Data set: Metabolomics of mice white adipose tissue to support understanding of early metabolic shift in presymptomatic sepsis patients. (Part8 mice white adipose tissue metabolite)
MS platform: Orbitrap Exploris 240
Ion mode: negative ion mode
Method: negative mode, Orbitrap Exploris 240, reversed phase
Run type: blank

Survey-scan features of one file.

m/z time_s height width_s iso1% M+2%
224.896 520 5.0e5 66 - -
135.902 521 2.7e6 70 1 -
145.931 521 2.5e6 36 - -
100.934 521 1.7e6 7 - -
217.866 521 9.8e5 68 - -
227.894 521 7.6e5 72 - -
157.899 521 2.7e5 63 - -
219.863 521 1.7e5 59 - -
293.885 521 1.2e5 59 - -
236.929 521 1.3e5 58 - -
313.239 522 2.2e5 3 - -
192.993 525 4.2e5 67 - -
207.919 525 1.9e5 87 - -
534.805 525 1.4e5 64 - -
100.934 526 2.1e6 9 - -
173.926 526 4.4e5 88 - -
101.934 526 2.6e5 243 - -
99.926 526 1.4e5 3 - -
546.199 527 1.0e6 3 - -
548.196 527 3.6e5 3 35 -
255.929 527 1.4e5 8 - -
556.228 528 2.0e6 6 - -
538.166 528 4.3e5 5 - -
761.197 528 1.2e5 6 - -
68.996 528 2.5e6 5 - -
536.171 528 6.5e5 6 - -
657.161 528 5.0e5 5 40 -
539.173 528 3.0e5 4 - -
501.202 528 2.4e5 4 36 -
624.215 528 2.1e5 6 - -
560.183 528 1.9e5 5 - -
620.222 528 1.8e5 5 51 -
609.251 528 1.8e5 5 30 -
677.461 528 1.7e5 3 - -
751.513 528 1.5e5 3 - -
936.518 528 1.3e5 3 - -
469.264 528 1.3e5 5 - -
611.155 528 1.2e5 3 - -
555.239 528 1.2e5 5 - -
411.305 529 5.3e7 4 26 4
457.311 529 4.7e7 4 28 6
823.618 529 1.4e7 3 52 17
112.986 529 5.6e6 7 2 -
474.301 529 5.0e6 3 29 6
447.282 529 4.7e6 3 28 32
525.299 529 4.6e6 4 30 6
479.293 529 3.3e6 4 27 5
845.600 529 3.1e6 3 55 14
202.079 529 1.9e6 4 12 -
511.230 529 1.6e6 4 29 8
557.234 529 1.4e6 5 29 35
723.482 529 1.4e6 3 57 13
876.530 529 1.3e6 4 69 27
470.288 529 1.2e6 3 29 -
859.595 529 9.7e5 3 60 38
923.544 529 8.1e5 3 66 32
552.234 529 7.8e5 4 37 25
913.512 529 7.6e5 3 66 42
912.507 529 7.5e5 4 - -
547.281 529 6.9e5 5 29 -
625.224 529 6.2e5 5 38 25
91.514 529 5.8e5 2 - -
537.176 529 5.5e5 4 - -
543.257 529 4.9e5 3 26 -
421.227 529 4.8e5 5 22 -
130.944 529 4.8e5 5 - -
541.264 529 4.4e5 4 31 -
110.976 529 4.2e5 3 - -
325.184 529 4.1e5 5 - -
410.299 529 4.0e5 4 - -
579.218 529 4.0e5 5 38 -
134.865 529 3.8e5 6 - -
523.289 529 3.6e5 3 24 -
496.284 529 3.4e5 3 28 -
913.587 529 3.0e5 3 67 -
822.611 529 2.9e5 3 - -
709.467 529 2.9e5 3 44 -
91.626 529 2.6e5 3 - -
737.498 529 2.5e5 3 54 -
565.238 529 2.4e5 4 32 -
598.239 529 2.4e5 4 51 26
265.148 529 2.1e5 5 - -
494.229 529 2.1e5 4 41 -
906.543 529 2.0e5 3 - -
188.942 529 2.0e5 6 - -
703.166 529 1.9e5 5 42 40
527.275 529 1.7e5 6 40 -
136.863 529 1.5e5 9 - -
561.232 529 1.5e5 4 - -
203.087 529 1.4e5 5 - -
185.947 529 1.4e5 6 - -
555.196 529 1.3e5 4 50 93
143.952 529 1.2e5 9 - -
311.169 530 1.9e6 5 20 5
540.234 530 7.0e5 4 44 11
456.304 530 3.4e5 4 - -
693.211 530 3.2e5 5 35 -
403.953 530 1.9e5 8 36 -
439.300 530 1.5e5 3 - -
572.147 530 1.4e5 3 - -
569.306 530 1.3e5 4 - -
68.996 530 2.6e6 4 - -
725.149 530 2.3e5 5 82 -
559.176 530 2.3e5 6 - -
721.488 530 2.2e5 3 - -
615.268 530 1.9e5 6 - -
715.201 530 1.4e5 5 - -
647.205 530 1.3e5 5 - -
574.144 530 1.3e5 4 - -
547.205 531 4.2e5 6 - -
102.949 531 3.9e5 308 - -
309.174 532 3.5e6 4 15 2
569.206 532 1.9e5 3 - -
436.132 532 1.7e5 3 - -
446.162 532 1.5e5 3 - -
100.934 536 1.7e6 9 - -
544.998 536 2.3e5 3 47 31
511.963 536 1.2e5 3 - -
223.902 536 1.2e5 28 - -
532.020 537 2.7e6 3 40 23
521.991 537 1.1e6 3 39 56
530.025 537 1.6e5 3 - -
311.169 538 4.1e6 7 18 4
379.156 539 2.8e5 6 23 -
457.099 539 1.5e5 6 19 -
408.101 543 2.3e5 3 - -
418.130 544 1.8e5 3 - -
398.072 544 1.5e5 3 - -
353.200 545 2.0e6 3 17 4
436.132 545 1.1e6 4 23 31
446.161 545 9.3e5 4 26 4
472.109 545 5.9e5 4 25 75
393.250 545 4.0e5 5 22 -
459.139 545 2.9e5 4 26 -
495.116 545 2.8e5 4 24 37
514.148 545 1.6e5 4 22 -
482.138 545 1.6e5 5 19 30
100.934 546 2.0e6 9 - -
443.332 549 3.0e5 4 30 -
532.220 549 2.1e5 4 35 34
542.249 549 2.0e5 4 32 -
421.227 552 3.5e6 4 24 4
397.227 552 9.9e5 3 19 -
489.214 552 1.7e5 4 - -
135.902 553 2.7e6 32 1 1
398.072 556 7.3e5 3 16 56
408.101 556 4.3e5 5 20 32
421.079 556 2.0e5 3 - -
709.991 556 1.7e5 3 34 22
480.103 556 1.4e5 5 - -
373.204 557 1.3e5 4 - -
441.253 557 5.8e5 4 25 -
145.931 561 2.4e6 32 - -
485.279 562 4.3e5 4 34 -
293.179 566 1.7e6 4 15 4
529.306 566 2.7e5 4 25 -
135.902 566 2.9e6 37 - -
100.934 566 2.1e6 30 - -
223.901 566 1.4e5 10 - -
145.931 567 2.8e6 51 - -
325.184 568 4.3e6 7 20 4
393.172 568 2.7e5 7 25 -
68.996 570 1.3e6 12 - -
573.332 570 1.7e5 4 38 -
125.873 571 1.5e6 68 - -
223.901 579 1.4e5 21 - -
68.996 582 1.1e6 4 - -
100.934 586 2.0e6 12 - -
102.949 587 3.9e5 305 - -
223.901 593 1.3e5 9 - -
337.206 598 7.2e5 4 19 -
606.039 599 4.4e5 5 46 33
596.010 599 2.3e5 5 44 61
339.200 603 1.8e6 7 21 4
328.099 603 2.7e5 5 21 -
407.187 605 1.3e5 7 22 -
135.902 606 2.9e6 36 - -
100.934 607 2.0e6 25 - -
223.901 611 1.6e5 19 - -
381.232 616 4.3e5 5 23 -
223.901 616 1.5e5 12 - -
123.902 617 2.7e5 87 - -
100.934 621 2.0e6 15 - -
223.901 628 1.3e5 7 - -
425.258 628 3.0e5 5 22 -
114.918 630 1.5e5 267 - -
219.951 632 1.2e5 21 - -
469.284 637 2.0e5 5 21 -
223.901 637 1.6e5 11 - -
513.311 644 1.3e5 5 31 -
223.902 645 1.5e5 24 - -
123.902 647 2.5e5 41 - -
100.934 651 2.0e6 25 - -
125.873 651 1.6e6 70 - -
219.951 651 1.2e5 13 - -
145.931 666 3.0e6 105 - -
100.934 666 2.1e6 11 - -
123.902 666 2.5e5 24 - -
223.902 666 1.5e5 18 - -
219.951 666 1.3e5 30 - -
100.934 670 1.2e6 10 - -
219.951 672 1.3e5 16 - -
125.873 686 1.6e6 113 - -
223.901 689 1.4e5 14 - -
112.986 691 2.5e6 148 - -
223.901 693 1.4e5 8 - -
100.934 697 2.1e6 21 - -
100.934 701 2.0e6 4 - -
219.951 701 1.2e5 7 - -
223.902 704 1.6e5 7 - -
135.902 707 3.2e6 111 - -
100.934 707 2.1e6 7 - -
100.934 711 1.9e6 4 - -
219.951 712 1.3e5 15 - -
100.934 716 2.0e6 13 - -
223.902 716 1.5e5 17 - -
223.901 723 1.3e5 3 - -
100.934 726 2.2e6 3 - -
219.951 726 1.8e5 14 - -
223.902 734 1.5e5 17 - -
223.901 745 1.4e5 7 - -
100.934 747 2.1e6 31 - -
223.901 753 1.3e5 6 - -
219.951 755 1.4e5 11 - -
223.901 757 1.8e5 20 - -
100.934 761 1.9e6 5 - -
219.951 768 1.3e5 10 - -
145.931 776 3.2e6 112 - -
100.934 776 2.3e6 14 - -
223.901 776 1.3e5 7 - -
100.934 781 2.0e6 4 - -
223.902 781 1.5e5 11 - -
464.164 782 1.4e5 5 - -
112.986 785 2.4e6 10 - -
200.859 786 1.5e5 3 - -
100.934 791 2.1e6 18 - -
125.873 791 1.5e6 11 - -
135.902 796 3.2e6 85 - -
125.873 796 1.6e6 5 - -
223.902 796 1.5e5 11 - -
219.951 798 1.2e5 7 - -
112.986 798 2.3e6 10 - -
219.951 801 1.3e5 14 - -
100.934 807 2.4e6 20 - -
112.986 827 2.4e6 48 - -
123.902 829 2.7e5 161 - -
100.934 831 2.0e6 9 - -
219.951 834 1.2e5 17 - -
223.902 840 1.6e5 45 - -
100.934 841 1.9e6 11 - -
219.950 844 1.3e5 8 - -
145.931 847 3.2e6 53 - -
219.951 847 1.3e5 9 - -
223.901 849 1.4e5 5 - -
123.902 851 2.6e5 18 - -
100.934 861 2.5e6 26 - -
454.135 865 1.8e5 14 - -
219.951 865 1.4e5 22 - -
68.996 866 1.4e6 299 - -
464.164 866 2.6e5 14 23 31
412.192 866 7.2e5 14 30 5
450.184 867 1.9e5 11 23 39
474.193 868 3.5e5 12 23 -
460.213 868 1.8e5 12 33 -
425.170 868 1.6e5 13 32 -
100.934 871 2.6e6 9 - -
223.902 874 1.5e5 29 - -
123.902 878 2.8e5 33 - -
100.934 882 1.5e6 6 - -
223.901 882 1.3e5 5 - -
100.934 886 2.5e6 7 - -
125.873 886 1.7e6 92 - -
100.934 894 1.5e6 7 - -
